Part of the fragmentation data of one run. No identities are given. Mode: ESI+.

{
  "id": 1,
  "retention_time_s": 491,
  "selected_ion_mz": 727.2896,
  "peakList": [[121.097, 8], [174.025, 9], [200.939, 7], [220.942, 10], [221.922, 7], [226.979, 13], [255.008, 9], [320.887, 12], [351.226, 7], [398.832, 7], [420.890, 6], [453.293, 6], [455.304, 8], [456.264, 7], [529.346, 7], [554.244, 8], [586.842, 10], [618.782, 7], [637.310, 7], [646.427, 7], [659.288, 100], [660.294, 46], [664.277, 7], [665.449, 8], [666.625, 9], [677.303, 6], [725.494, 8], [727.283, 17]]
}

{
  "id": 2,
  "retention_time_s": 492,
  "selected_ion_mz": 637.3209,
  "peakList": [[147.118, 4], [148.118, 4], [158.963, 6], [197.135, 4], [218.123, 4], [226.951, 8], [283.113, 4], [337.022, 10], [351.168, 4], [353.217, 4], [393.087, 26], [470.121, 4], [489.726, 4], [525.179, 29], [526.177, 7], [527.193, 4], [539.235, 5], [548.333, 4], [551.255, 5], [553.270, 4], [561.231, 17], [562.217, 5], [563.241, 4], [581.243, 100], [582.246, 34], [583.244, 6], [615.070, 4], [634.977, 4]]
}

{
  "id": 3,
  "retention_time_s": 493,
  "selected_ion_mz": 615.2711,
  "peakList": [[123.936, 7], [158.966, 15], [179.142, 6], [192.919, 7], [199.020, 5], [200.956, 7], [221.158, 6], [262.928, 4], [289.146, 8], [360.020, 6], [387.244, 4], [395.900, 7], [396.173, 4], [510.203, 5], [531.252, 5], [534.330, 4], [535.214, 6], [538.022, 5], [538.197, 6], [539.244, 100], [539.309, 5], [539.819, 5], [539.939, 5], [540.243, 25], [541.240, 21], [542.254, 4], [557.279, 5], [575.299, 9]]
}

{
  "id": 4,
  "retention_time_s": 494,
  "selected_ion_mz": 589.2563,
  "peakList": [[226.953, 53], [249.112, 26], [251.187, 38], [262.919, 24], [276.121, 39], [300.922, 27], [312.152, 26], [315.137, 43], [317.080, 24], [317.998, 44], [320.904, 24], [397.847, 26], [401.160, 39], [408.203, 24], [453.272, 30], [459.214, 26], [487.246, 24], [501.217, 23], [502.835, 32], [505.212, 37], [505.306, 30], [522.281, 26], [533.257, 100], [534.245, 37], [544.374, 24], [565.276, 27], [570.360, 26], [575.276, 24]]
}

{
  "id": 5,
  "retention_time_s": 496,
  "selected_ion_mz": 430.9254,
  "peakList": [[158.963, 28], [159.871, 4], [177.125, 16], [211.133, 13], [226.951, 100], [227.953, 24], [237.106, 17], [239.136, 12], [249.152, 13], [257.182, 9], [295.203, 13], [311.285, 15], [317.135, 4], [324.313, 11], [366.889, 9], [391.274, 7], [396.131, 11], [427.342, 6], [428.330, 8], [429.241, 7], [429.296, 13]]
}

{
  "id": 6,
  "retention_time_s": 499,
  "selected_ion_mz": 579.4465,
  "peakList": [[110.099, 7], [129.984, 6], [179.107, 9], [180.099, 7], [215.036, 7], [220.939, 7], [225.136, 8], [226.958, 6], [275.176, 6], [279.205, 6], [289.193, 6], [301.213, 100], [302.210, 26], [303.218, 12], [313.158, 7], [315.231, 8], [318.030, 6], [335.207, 6], [339.157, 8], [356.204, 6], [403.203, 7], [443.322, 7], [474.193, 9], [543.315, 6], [558.374, 8], [577.325, 7], [577.367, 7], [577.399, 6]]
}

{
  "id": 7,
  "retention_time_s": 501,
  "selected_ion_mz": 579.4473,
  "peakList": [[107.964, 15], [109.103, 17], [123.115, 16], [143.086, 29], [173.130, 14], [185.130, 24], [189.130, 14], [197.126, 14], [199.112, 15], [199.148, 30], [200.149, 19], [209.137, 29], [211.104, 16], [213.171, 14], [239.178, 16], [251.174, 17], [252.186, 14], [277.189, 24], [288.914, 14], [295.210, 16], [301.210, 100], [302.217, 26], [311.170, 17], [311.922, 15], [328.199, 14], [353.186, 15], [520.371, 14], [564.403, 13]]
}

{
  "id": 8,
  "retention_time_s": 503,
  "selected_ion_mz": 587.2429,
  "peakList": [[123.042, 41], [147.113, 45], [200.949, 49], [226.953, 55], [243.943, 49], [298.923, 65], [399.210, 51], [452.222, 40], [455.202, 59], [482.219, 52], [485.233, 60], [485.849, 49], [501.221, 77], [505.288, 54], [511.202, 58], [512.233, 65], [513.211, 41], [515.255, 56], [519.256, 58], [522.168, 48], [528.213, 100], [543.238, 44], [544.290, 49], [545.252, 59], [546.256, 48], [571.311, 54], [581.195, 44], [585.271, 57]]
}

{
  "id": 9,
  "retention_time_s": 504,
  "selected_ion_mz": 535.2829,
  "peakList": [[111.042, 78], [158.958, 58], [221.126, 34], [222.125, 65], [226.956, 51], [249.154, 46], [262.868, 37], [262.915, 43], [268.992, 49], [319.139, 56], [430.915, 46], [431.668, 41], [435.253, 100], [445.374, 65], [448.248, 64], [453.284, 37], [461.213, 58], [474.155, 43], [487.416, 46], [493.326, 46], [494.343, 35], [507.261, 41], [508.279, 54], [510.298, 45], [532.450, 72], [533.305, 49], [533.357, 54], [533.433, 50]]
}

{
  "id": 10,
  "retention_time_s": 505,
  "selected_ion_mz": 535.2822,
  "peakList": [[104.077, 84], [128.959, 73], [158.966, 69], [165.058, 72], [184.078, 35], [194.943, 58], [200.955, 44], [244.091, 54], [249.161, 62], [253.106, 61], [262.926, 100], [325.212, 48], [337.010, 33], [341.107, 58], [366.895, 28], [429.871, 64], [461.226, 47], [486.292, 33], [495.318, 69], [495.380, 28], [500.304, 82], [507.272, 84], [508.266, 67], [508.699, 49], [515.256, 51], [520.228, 41], [532.382, 69], [533.429, 48]]
}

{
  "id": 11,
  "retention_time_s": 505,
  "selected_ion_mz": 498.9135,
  "peakList": [[156.922, 10], [158.963, 100], [158.986, 10], [211.795, 7], [226.914, 13], [226.949, 39], [236.928, 4], [249.104, 8], [257.140, 4], [319.111, 5], [331.190, 12], [359.179, 10], [366.880, 14], [382.228, 9], [383.299, 10], [387.288, 11], [392.160, 6], [428.342, 12], [430.251, 8], [459.352, 10], [465.398, 7], [481.127, 8], [497.306, 16]]
}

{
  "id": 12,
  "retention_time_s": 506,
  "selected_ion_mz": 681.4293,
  "peakList": [[117.065, 55], [143.083, 38], [185.138, 37], [239.144, 32], [242.923, 32], [246.126, 32], [249.126, 33], [304.913, 35], [326.912, 47], [357.209, 36], [390.215, 35], [400.930, 46], [402.274, 35], [411.180, 34], [427.160, 39], [435.249, 34], [495.313, 34], [503.224, 32], [512.314, 37], [518.201, 32], [527.302, 100], [573.106, 39], [589.337, 35], [589.371, 34], [590.359, 38], [604.375, 34], [621.396, 33], [622.386, 42]]
}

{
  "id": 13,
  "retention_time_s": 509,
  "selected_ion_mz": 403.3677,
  "peakList": [[98.948, 7], [109.069, 7], [137.059, 100], [138.061, 28], [139.063, 10], [151.071, 17], [152.072, 10], [227.119, 12], [246.133, 11], [265.165, 9], [311.279, 5], [361.087, 10], [383.183, 10]]
}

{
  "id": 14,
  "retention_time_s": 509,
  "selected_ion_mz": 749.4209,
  "peakList": [[117.055, 15], [182.075, 12], [199.145, 17], [216.930, 12], [242.921, 11], [310.913, 11], [311.925, 10], [322.270, 12], [327.230, 25], [329.155, 14], [362.931, 10], [375.312, 10], [394.292, 9], [398.889, 10], [402.223, 11], [430.900, 10], [449.270, 15], [460.868, 10], [465.206, 11], [589.073, 10], [609.354, 9], [646.377, 10], [681.412, 100], [681.871, 10], [682.307, 13], [682.412, 56], [683.429, 28], [684.429, 11]]
}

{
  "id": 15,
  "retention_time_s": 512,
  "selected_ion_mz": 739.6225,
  "peakList": [[158.966, 16], [169.085, 14], [200.953, 18], [226.955, 27], [243.937, 14], [262.925, 20], [270.972, 13], [295.155, 21], [298.977, 18], [330.911, 19], [352.890, 16], [353.916, 12], [381.297, 100], [382.298, 58], [382.343, 15], [390.889, 17], [396.885, 13], [398.926, 12], [420.904, 13], [430.926, 16], [440.940, 16], [441.902, 16], [473.889, 18], [487.885, 18], [498.910, 16], [570.872, 15], [591.400, 17], [735.469, 18]]
}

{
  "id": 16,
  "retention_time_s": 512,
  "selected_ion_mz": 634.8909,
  "peakList": [[226.950, 100], [227.963, 23], [235.125, 17], [276.209, 14], [278.178, 14], [294.938, 15], [307.261, 19], [329.246, 21], [349.210, 14], [353.298, 17], [362.922, 50], [375.124, 16], [379.221, 18], [381.297, 17], [396.291, 16], [411.901, 16], [430.908, 26], [431.860, 15], [432.853, 14], [498.900, 17], [499.301, 23], [505.886, 17], [559.140, 18], [565.951, 19], [567.344, 16], [604.932, 15], [631.938, 18], [633.355, 16]]
}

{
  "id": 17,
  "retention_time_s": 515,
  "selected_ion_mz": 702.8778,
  "peakList": [[158.967, 24], [176.977, 13], [184.079, 13], [192.943, 16], [201.077, 17], [206.924, 19], [226.951, 100], [227.957, 17], [242.940, 10], [268.935, 14], [294.936, 18], [294.971, 15], [316.898, 15], [341.164, 10], [347.000, 19], [362.926, 30], [392.157, 17], [395.692, 11], [400.203, 16], [430.913, 13], [463.333, 15], [554.242, 15], [637.533, 18], [638.836, 12], [668.308, 17], [683.296, 13], [699.450, 14], [700.435, 15]]
}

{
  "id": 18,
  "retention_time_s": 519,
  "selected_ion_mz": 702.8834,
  "peakList": [[123.038, 18], [158.966, 29], [187.116, 15], [200.947, 15], [226.951, 100], [226.982, 18], [229.076, 15], [243.946, 13], [310.935, 19], [338.163, 15], [345.201, 12], [359.256, 14], [362.928, 28], [362.996, 18], [363.924, 18], [385.228, 18], [407.196, 16], [421.888, 20], [453.295, 15], [498.829, 14], [499.167, 18], [499.336, 25], [624.003, 15], [634.868, 13], [659.268, 12], [665.461, 19], [699.477, 13], [699.971, 13]]
}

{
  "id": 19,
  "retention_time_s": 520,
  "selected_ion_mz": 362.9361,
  "peakList": [[90.979, 20], [149.022, 27], [150.030, 12], [158.962, 100], [159.968, 14], [165.059, 13], [166.124, 6], [167.028, 18], [207.053, 12], [221.075, 17], [223.945, 15], [226.952, 23], [243.096, 8], [269.301, 10], [303.214, 5], [307.181, 15], [320.291, 16], [335.072, 6], [360.291, 7], [360.340, 11], [361.162, 13], [361.242, 52], [361.300, 11]]
}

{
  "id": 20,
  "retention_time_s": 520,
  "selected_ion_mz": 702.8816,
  "peakList": [[151.068, 10], [158.967, 11], [160.121, 10], [191.148, 14], [192.148, 9], [226.950, 100], [236.133, 11], [271.117, 15], [294.933, 29], [296.200, 13], [306.903, 9], [327.933, 10], [347.224, 10], [358.702, 15], [362.917, 20], [385.237, 13], [391.205, 11], [429.894, 10], [430.908, 15], [446.252, 9], [494.900, 13], [498.902, 10], [573.295, 8], [627.450, 8], [631.234, 8], [659.270, 9], [670.416, 10], [700.500, 8]]
}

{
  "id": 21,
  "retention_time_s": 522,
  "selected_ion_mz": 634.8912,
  "peakList": [[109.099, 13], [129.982, 12], [133.102, 11], [145.106, 13], [158.963, 24], [216.029, 9], [226.950, 100], [227.956, 9], [229.990, 16], [271.120, 12], [291.914, 15], [294.934, 9], [301.215, 17], [302.207, 13], [323.254, 9], [359.219, 13], [362.934, 22], [385.249, 18], [408.906, 13], [431.866, 13], [440.043, 9], [445.382, 16], [448.888, 15], [501.288, 11], [502.344, 13], [542.736, 14], [579.287, 11], [632.475, 9]]
}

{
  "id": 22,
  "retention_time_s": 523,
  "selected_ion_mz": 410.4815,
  "peakList": [[157.085, 90], [158.187, 57], [160.962, 62], [161.135, 61], [173.130, 64], [186.220, 84], [187.235, 97], [209.065, 98], [255.904, 67], [296.150, 67], [307.152, 100], [339.199, 48], [342.168, 51], [371.167, 59]]
}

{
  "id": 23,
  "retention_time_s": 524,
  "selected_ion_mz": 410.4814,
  "peakList": [[150.125, 100], [157.013, 64], [169.134, 98], [172.116, 34], [186.219, 97], [189.158, 87], [194.933, 73], [201.167, 77], [222.186, 69], [227.120, 62], [249.219, 53], [249.976, 56], [351.203, 70], [407.860, 100]]
}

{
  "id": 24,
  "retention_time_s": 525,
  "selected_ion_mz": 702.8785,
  "peakList": [[90.975, 12], [158.960, 15], [163.071, 9], [200.953, 9], [215.105, 8], [226.952, 100], [227.948, 11], [294.932, 16], [362.926, 29], [364.937, 7], [373.184, 12], [389.102, 9], [408.089, 8], [415.886, 12], [417.328, 9], [430.924, 14], [431.915, 10], [440.327, 10], [449.199, 8], [504.876, 10], [507.298, 10], [509.124, 8], [544.336, 11], [556.893, 7], [598.386, 12], [633.496, 8], [660.298, 9], [677.315, 10]]
}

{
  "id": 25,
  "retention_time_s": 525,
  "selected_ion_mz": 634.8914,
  "peakList": [[135.037, 9], [135.100, 12], [156.951, 9], [158.961, 39], [206.058, 9], [226.952, 100], [227.954, 21], [239.232, 14], [261.214, 10], [268.120, 9], [273.145, 11], [290.928, 9], [292.866, 9], [294.947, 9], [296.991, 12], [345.217, 11], [357.166, 12], [359.204, 12], [362.932, 9], [365.123, 8], [365.177, 10], [372.899, 9], [428.876, 11], [438.912, 18], [467.193, 11], [573.424, 8], [598.895, 10], [632.570, 8]]
}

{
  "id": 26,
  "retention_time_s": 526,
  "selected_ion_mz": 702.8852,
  "peakList": [[159.973, 13], [181.119, 18], [200.954, 14], [202.959, 14], [205.117, 18], [219.130, 18], [226.953, 100], [273.035, 12], [280.901, 15], [294.941, 18], [339.254, 13], [340.296, 13], [359.873, 15], [362.930, 22], [386.251, 15], [396.884, 17], [415.924, 17], [430.916, 16], [448.181, 13], [496.276, 19], [498.828, 14], [561.428, 14], [566.888, 12], [588.846, 14], [635.409, 17], [647.851, 17], [660.287, 17], [677.275, 13]]
}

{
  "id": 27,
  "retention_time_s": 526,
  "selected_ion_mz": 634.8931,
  "peakList": [[84.914, 9], [135.006, 9], [137.016, 11], [149.013, 13], [158.965, 13], [160.969, 9], [224.939, 14], [226.952, 100], [294.945, 10], [298.913, 15], [301.140, 12], [339.184, 15], [343.246, 9], [353.293, 12], [362.347, 16], [362.923, 21], [363.932, 12], [375.272, 13], [439.148, 14], [497.323, 11], [498.891, 13], [526.188, 14], [548.311, 14], [598.423, 11], [613.471, 14], [627.119, 10], [631.387, 14], [632.338, 14]]
}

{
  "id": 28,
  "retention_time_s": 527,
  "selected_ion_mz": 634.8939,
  "peakList": [[158.961, 19], [179.137, 12], [226.952, 100], [227.232, 11], [227.959, 26], [251.177, 14], [279.151, 12], [294.870, 14], [294.950, 17], [296.166, 12], [301.209, 13], [303.153, 13], [310.919, 13], [311.913, 16], [313.172, 13], [315.208, 12], [336.254, 12], [352.025, 11], [361.131, 16], [386.833, 17], [393.185, 11], [402.789, 15], [411.192, 14], [430.915, 11], [462.881, 10], [547.378, 12], [598.889, 17], [604.822, 12]]
}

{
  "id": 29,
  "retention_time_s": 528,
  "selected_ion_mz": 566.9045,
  "peakList": [[158.963, 46], [177.081, 14], [226.949, 100], [227.952, 15], [242.931, 10], [259.063, 12], [295.963, 5], [296.104, 9], [313.180, 19], [326.270, 13], [339.138, 10], [353.145, 6], [362.913, 10], [367.180, 12], [368.898, 13], [393.270, 10], [450.343, 6], [451.324, 14], [451.869, 11], [495.325, 14], [498.359, 7], [501.349, 12], [522.329, 13], [534.324, 14], [550.557, 4], [564.376, 9]]
}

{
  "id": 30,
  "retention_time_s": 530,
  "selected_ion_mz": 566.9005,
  "peakList": [[131.972, 13], [158.963, 47], [161.165, 3], [226.952, 100], [226.985, 13], [228.108, 3], [228.950, 7], [239.091, 8], [255.186, 11], [263.122, 9], [269.043, 13], [272.899, 9], [273.067, 5], [277.137, 4], [279.198, 12], [310.319, 11], [347.169, 7], [433.273, 8], [479.312, 7], [497.410, 6], [532.354, 8], [548.323, 10], [552.460, 7], [565.338, 11]]
}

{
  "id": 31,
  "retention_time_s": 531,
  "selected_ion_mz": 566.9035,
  "peakList": [[104.108, 11], [137.057, 15], [158.965, 28], [171.120, 8], [173.016, 8], [207.031, 14], [226.952, 100], [227.958, 10], [228.957, 5], [238.129, 11], [291.089, 15], [294.948, 7], [298.015, 11], [343.124, 9], [384.855, 10], [434.870, 11], [435.310, 13], [454.326, 13], [471.338, 9], [479.326, 9], [532.339, 15], [532.387, 14], [533.876, 16], [535.579, 5], [564.175, 10], [564.411, 6], [565.330, 11]]
}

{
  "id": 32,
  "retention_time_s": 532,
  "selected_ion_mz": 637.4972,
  "peakList": [[107.084, 14], [109.106, 16], [129.053, 14], [145.097, 23], [149.098, 15], [153.093, 17], [158.966, 58], [161.130, 14], [169.104, 14], [173.071, 14], [173.134, 22], [177.158, 16], [187.155, 18], [226.951, 100], [243.201, 14], [265.206, 15], [285.220, 17], [294.946, 24], [329.248, 14], [335.257, 81], [336.260, 25], [341.271, 17], [359.258, 19], [421.344, 16], [430.913, 15], [529.370, 19], [619.479, 15], [620.487, 18]]
}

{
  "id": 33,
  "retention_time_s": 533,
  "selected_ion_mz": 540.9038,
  "peakList": [[158.965, 16], [200.951, 100], [201.006, 4], [201.240, 12], [202.958, 11], [226.951, 12], [270.124, 10], [270.271, 17], [329.827, 13], [336.931, 8], [372.153, 17], [393.175, 5], [453.334, 11], [454.334, 10], [471.340, 11], [497.337, 13], [508.284, 12], [538.273, 16], [539.326, 7]]
}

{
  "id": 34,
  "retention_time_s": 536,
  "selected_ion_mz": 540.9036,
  "peakList": [[158.966, 34], [159.061, 17], [173.014, 14], [180.080, 19], [200.949, 100], [201.955, 18], [202.971, 12], [212.036, 16], [221.142, 13], [275.131, 15], [288.917, 17], [294.942, 17], [298.178, 17], [310.247, 16], [310.924, 14], [386.243, 12], [407.235, 17], [435.307, 19], [441.148, 17], [453.345, 20], [456.384, 15], [473.285, 13], [479.299, 11], [497.264, 15], [497.330, 12], [510.321, 14], [539.223, 11], [539.274, 15]]
}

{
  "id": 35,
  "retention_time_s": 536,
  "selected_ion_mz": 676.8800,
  "peakList": [[68.922, 16], [158.962, 28], [200.950, 89], [226.948, 53], [242.952, 18], [249.161, 14], [260.056, 15], [265.964, 15], [268.937, 15], [306.117, 17], [321.873, 16], [336.923, 100], [349.266, 14], [362.927, 16], [393.138, 14], [393.166, 15], [404.917, 17], [446.901, 15], [447.899, 13], [469.905, 14], [472.900, 13], [588.261, 18], [589.270, 17], [612.398, 23], [673.501, 13], [674.398, 13], [674.479, 17], [674.517, 17]]
}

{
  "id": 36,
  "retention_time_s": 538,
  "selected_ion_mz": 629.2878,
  "peakList": [[133.106, 96], [185.018, 78], [186.018, 55], [200.955, 63], [211.100, 57], [216.922, 85], [226.949, 84], [244.943, 67], [287.966, 75], [288.929, 82], [313.000, 55], [352.910, 76], [357.140, 63], [374.205, 64], [420.885, 55], [442.883, 69], [449.234, 64], [450.306, 57], [453.721, 57], [493.299, 63], [495.308, 79], [497.330, 75], [510.352, 70], [608.404, 70], [624.647, 57], [625.473, 70], [626.404, 61], [627.420, 100]]
}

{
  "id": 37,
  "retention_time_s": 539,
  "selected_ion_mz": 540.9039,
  "peakList": [[121.103, 19], [134.994, 26], [145.024, 14], [173.021, 19], [200.954, 100], [202.959, 19], [204.126, 16], [226.883, 13], [226.946, 27], [229.047, 8], [242.941, 10], [263.132, 12], [269.955, 12], [336.933, 18], [338.897, 9], [361.853, 15], [407.266, 15], [435.326, 18], [453.334, 26], [454.315, 15], [461.290, 12], [483.351, 21], [497.341, 20], [501.319, 5], [502.367, 17], [523.314, 14], [525.351, 9], [538.294, 14]]
}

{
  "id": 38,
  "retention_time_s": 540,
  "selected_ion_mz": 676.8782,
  "peakList": [[107.970, 17], [108.084, 23], [161.021, 14], [175.107, 17], [197.109, 16], [200.949, 100], [201.958, 11], [226.944, 37], [243.940, 12], [269.990, 11], [270.981, 18], [298.904, 13], [301.202, 15], [310.153, 15], [310.931, 13], [336.928, 55], [362.926, 12], [364.921, 13], [373.214, 15], [378.914, 17], [393.155, 27], [404.916, 18], [440.230, 16], [468.234, 15], [627.552, 12], [673.433, 13], [673.531, 20], [674.505, 13]]
}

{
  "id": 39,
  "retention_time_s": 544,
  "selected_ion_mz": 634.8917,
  "peakList": [[90.975, 6], [95.045, 8], [158.962, 20], [221.083, 6], [226.949, 100], [226.981, 7], [227.953, 7], [265.106, 7], [269.029, 8], [294.935, 12], [295.948, 6], [319.015, 9], [337.212, 6], [352.904, 9], [361.291, 7], [362.928, 12], [365.042, 7], [379.902, 6], [430.917, 8], [433.266, 7], [446.906, 6], [480.334, 9], [547.393, 7], [564.516, 10], [569.316, 8], [570.304, 6], [621.593, 6], [633.147, 10]]
}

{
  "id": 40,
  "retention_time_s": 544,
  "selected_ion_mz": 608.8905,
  "peakList": [[107.964, 18], [149.136, 13], [158.961, 14], [186.139, 15], [200.951, 100], [217.118, 15], [226.943, 24], [226.950, 13], [226.961, 20], [273.171, 19], [288.238, 12], [311.921, 17], [326.143, 12], [336.919, 42], [339.049, 17], [393.138, 15], [430.867, 14], [443.920, 19], [446.893, 15], [453.794, 20], [460.236, 20], [475.218, 19], [475.361, 16], [547.257, 25], [548.259, 24], [549.275, 16], [605.449, 15], [607.286, 81]]
}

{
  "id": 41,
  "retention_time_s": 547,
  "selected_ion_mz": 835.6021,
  "peakList": [[158.961, 20], [226.948, 28], [294.936, 19], [334.244, 13], [362.919, 28], [397.237, 15], [404.904, 16], [413.254, 16], [422.882, 14], [427.067, 12], [430.912, 100], [431.938, 15], [457.222, 15], [498.897, 18], [498.971, 17], [540.889, 16], [566.314, 17], [589.455, 17], [629.261, 19], [631.426, 15], [633.108, 12], [634.802, 12], [702.869, 17], [767.573, 28], [782.454, 18], [811.047, 13], [828.822, 20], [835.595, 62]]
}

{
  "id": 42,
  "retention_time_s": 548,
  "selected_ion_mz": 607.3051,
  "peakList": [[107.083, 12], [109.064, 13], [119.092, 12], [128.951, 11], [133.100, 10], [158.966, 14], [177.123, 11], [183.117, 12], [185.130, 13], [199.135, 12], [200.954, 83], [201.965, 19], [217.119, 13], [239.162, 10], [241.194, 22], [242.192, 13], [259.208, 10], [266.978, 11], [268.938, 11], [274.186, 12], [297.232, 10], [333.239, 10], [387.287, 10], [390.308, 11], [525.406, 12], [531.234, 12], [547.269, 55], [607.296, 100]]
}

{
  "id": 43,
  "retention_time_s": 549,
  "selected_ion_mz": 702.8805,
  "peakList": [[115.042, 11], [142.940, 12], [154.181, 19], [158.966, 24], [225.934, 21], [226.952, 100], [227.953, 17], [228.963, 16], [266.001, 19], [294.942, 35], [350.970, 11], [362.926, 35], [363.938, 24], [366.290, 13], [430.921, 9], [431.507, 7], [438.503, 10], [439.519, 16], [498.904, 12], [515.415, 9], [563.368, 10], [564.053, 10], [616.449, 12], [641.514, 13], [658.486, 20], [684.550, 8], [699.466, 13], [700.508, 13]]
}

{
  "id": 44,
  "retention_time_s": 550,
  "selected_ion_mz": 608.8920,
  "peakList": [[91.051, 13], [123.039, 14], [133.097, 13], [150.133, 11], [158.971, 14], [161.135, 11], [175.153, 15], [182.106, 15], [200.954, 100], [211.117, 15], [226.956, 11], [265.960, 16], [268.852, 14], [270.977, 15], [294.939, 14], [331.186, 17], [336.926, 28], [357.220, 12], [378.905, 19], [422.329, 20], [459.293, 12], [513.330, 11], [513.388, 11], [518.410, 13], [532.135, 12], [538.291, 14], [607.290, 40], [607.371, 14]]
}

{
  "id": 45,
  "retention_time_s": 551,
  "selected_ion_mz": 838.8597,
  "peakList": [[200.956, 10], [216.149, 10], [218.929, 10], [226.948, 100], [242.928, 14], [294.935, 11], [295.221, 11], [295.956, 12], [362.929, 63], [363.928, 11], [393.310, 13], [418.931, 10], [429.783, 11], [430.918, 48], [431.923, 10], [437.179, 11], [498.906, 24], [507.244, 9], [523.240, 12], [556.860, 9], [566.326, 11], [566.894, 19], [568.844, 12], [766.077, 11], [835.583, 35], [836.589, 32], [836.679, 9], [838.871, 12]]
}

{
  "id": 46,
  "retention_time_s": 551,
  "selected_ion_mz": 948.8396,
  "peakList": [[158.964, 17], [159.137, 17], [226.952, 100], [227.954, 20], [242.959, 16], [265.960, 16], [267.211, 14], [295.953, 21], [360.336, 19], [394.894, 16], [430.917, 30], [472.880, 18], [538.838, 18], [540.886, 20], [556.860, 15], [560.525, 18], [615.369, 15], [634.895, 19], [676.871, 35], [677.867, 20], [746.848, 14], [793.519, 16], [794.484, 15], [801.269, 20], [812.879, 18], [814.841, 15], [880.532, 16], [944.680, 19]]
}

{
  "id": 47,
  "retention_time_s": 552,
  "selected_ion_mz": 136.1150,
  "peakList": [[94.076, 12], [105.056, 19], [106.066, 20], [107.071, 16], [115.052, 14], [120.079, 57], [120.119, 14], [121.048, 5], [121.087, 100], [121.138, 6], [121.888, 9], [122.090, 15], [132.079, 12], [134.096, 33]]
}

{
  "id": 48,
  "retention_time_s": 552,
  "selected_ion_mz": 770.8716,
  "peakList": [[158.963, 14], [199.170, 15], [200.948, 24], [226.947, 100], [228.958, 14], [259.206, 15], [294.938, 16], [317.127, 15], [352.893, 15], [357.018, 15], [362.927, 33], [366.001, 14], [373.244, 13], [386.854, 15], [410.887, 12], [428.038, 15], [430.913, 60], [432.833, 12], [432.910, 13], [433.984, 13], [498.904, 13], [514.837, 12], [566.840, 12], [566.907, 13], [571.850, 13], [675.400, 14], [701.551, 18], [752.523, 16]]
}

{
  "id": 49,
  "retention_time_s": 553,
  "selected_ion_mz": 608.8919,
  "peakList": [[85.931, 12], [109.102, 10], [115.082, 11], [130.965, 11], [133.099, 9], [137.129, 12], [158.962, 9], [189.042, 16], [191.133, 12], [200.859, 8], [200.951, 100], [201.949, 14], [226.950, 17], [226.984, 10], [227.956, 8], [268.934, 10], [270.982, 8], [275.155, 9], [286.945, 9], [310.920, 9], [317.188, 9], [336.927, 27], [446.902, 12], [545.407, 8], [562.305, 10], [582.335, 9], [606.659, 10], [607.292, 20]]
}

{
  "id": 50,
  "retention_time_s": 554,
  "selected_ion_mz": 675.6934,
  "peakList": [[121.101, 16], [128.105, 19], [153.137, 14], [158.962, 16], [170.160, 19], [200.951, 100], [226.950, 33], [266.961, 13], [268.247, 13], [268.273, 15], [282.898, 15], [304.300, 16], [309.894, 15], [321.323, 15], [336.929, 34], [337.930, 16], [338.226, 14], [338.338, 50], [339.342, 19], [393.295, 15], [394.297, 14], [404.911, 21], [446.916, 20], [453.906, 20], [468.894, 19], [472.906, 15], [541.377, 16], [673.499, 17]]
}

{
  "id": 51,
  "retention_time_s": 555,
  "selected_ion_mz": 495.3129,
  "peakList": [[147.111, 18], [158.962, 100], [197.081, 14], [204.025, 16], [221.018, 11], [226.953, 35], [242.915, 5], [275.251, 7], [294.937, 7], [358.287, 7], [375.289, 10], [433.355, 9], [437.237, 9], [447.210, 8], [458.812, 10], [493.678, 21]]
}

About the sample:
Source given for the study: Scleractinia
Mass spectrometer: maXis
Preparation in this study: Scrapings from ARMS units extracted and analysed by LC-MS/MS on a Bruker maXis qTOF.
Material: ARMS unit scrapings
Method: maXis qTOF LC-MS
Setting: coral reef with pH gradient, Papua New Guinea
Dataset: Papua New Guinea pH gradient ARMS
Keywords: marine, coral, ARMS
Accession: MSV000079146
